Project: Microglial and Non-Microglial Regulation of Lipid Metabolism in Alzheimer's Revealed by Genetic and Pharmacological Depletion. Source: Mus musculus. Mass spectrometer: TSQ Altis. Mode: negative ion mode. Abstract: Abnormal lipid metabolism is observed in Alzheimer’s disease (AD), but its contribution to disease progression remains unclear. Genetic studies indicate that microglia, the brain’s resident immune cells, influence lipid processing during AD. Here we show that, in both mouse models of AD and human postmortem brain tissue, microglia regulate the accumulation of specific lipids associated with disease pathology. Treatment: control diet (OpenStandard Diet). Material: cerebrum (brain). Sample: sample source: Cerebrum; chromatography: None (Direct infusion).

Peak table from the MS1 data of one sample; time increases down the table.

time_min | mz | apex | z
0.39 | 656.3 | 8.4e4 | -
0.39 | 755.3 | 8.2e4 | -
0.39 | 913.0 | 6.8e4 | -
0.39 | 872.3 | 5.6e4 | -
0.40 | 737.5 | 1.1e5 | -
0.40 | 668.7 | 9.5e4 | -
0.40 | 500.4 | 9.0e4 | -
0.40 | 853.6 | 8.9e4 | -
0.40 | 697.1 | 7.7e4 | -
0.40 | 605.3 | 6.1e4 | -
0.40 | 610.1 | 5.8e4 | -
0.40 | 969.4 | 5.8e4 | 1
0.40 | 873.6 | 5.0e4 | -
0.40 | 912.3 | 4.7e4 | -
0.41 | 743.0 | 1.4e5 | -
0.41 | 894.7 | 1.2e5 | -
0.41 | 819.6 | 1.0e5 | -
0.41 | 963.3 | 7.7e4 | 1
0.41 | 618.2 | 7.2e4 | -
0.41 | 926.5 | 6.7e4 | -
0.41 | 980.5 | 6.1e4 | -
0.41 | 973.3 | 5.2e4 | -
0.41 | 942.9 | 4.8e4 | -
0.42 | 526.7 | 1.3e5 | -
0.42 | 741.9 | 1.1e5 | -
0.42 | 650.7 | 1.0e5 | -
0.42 | 612.7 | 9.7e4 | -
0.42 | 597.5 | 9.6e4 | -
0.42 | 578.9 | 9.2e4 | -
0.42 | 986.2 | 8.0e4 | -
0.42 | 881.3 | 7.9e4 | -
0.42 | 666.5 | 7.8e4 | -
0.42 | 663.9 | 7.2e4 | -
0.42 | 981.7 | 6.9e4 | -
0.42 | 996.4 | 5.8e4 | -
0.42 | 983.7 | 5.5e4 | -
0.43 | 581.7 | 1.4e5 | -
0.43 | 723.4 | 1.2e5 | -
0.43 | 804.1 | 1.0e5 | -
0.43 | 506.9 | 9.4e4 | -
0.43 | 908.1 | 8.0e4 | -
0.43 | 675.5 | 7.8e4 | -
0.43 | 900.3 | 7.1e4 | -
0.43 | 705.9 | 6.9e4 | -
0.43 | 991.0 | 6.8e4 | -
0.43 | 971.2 | 6.6e4 | -
0.43 | 509.8 | 5.6e4 | -
0.43 | 945.0 | 5.1e4 | -
0.43 | 726.0 | 9.1e4 | -
0.43 | 638.5 | 8.2e4 | -
0.43 | 505.5 | 6.3e4 | -
0.44 | 776.6 | 1.7e5 | -
0.44 | 696.4 | 7.3e4 | -
0.44 | 616.2 | 6.0e4 | -
0.45 | 737.1 | 1.2e5 | -
0.45 | 695.7 | 1.0e5 | -
0.45 | 976.0 | 4.9e4 | -
0.46 | 751.5 | 1.5e5 | -
0.46 | 756.4 | 1.3e5 | -
0.46 | 914.8 | 9.7e4 | -
0.46 | 942.5 | 7.1e4 | -
0.46 | 881.0 | 5.9e4 | -
0.47 | 716.3 | 1.2e5 | -
0.47 | 654.3 | 1.1e5 | -
0.47 | 983.3 | 5.9e4 | -
0.48 | 646.4 | 8.1e4 | -
0.48 | 962.8 | 7.6e4 | -
0.49 | 699.9 | 8.7e4 | -
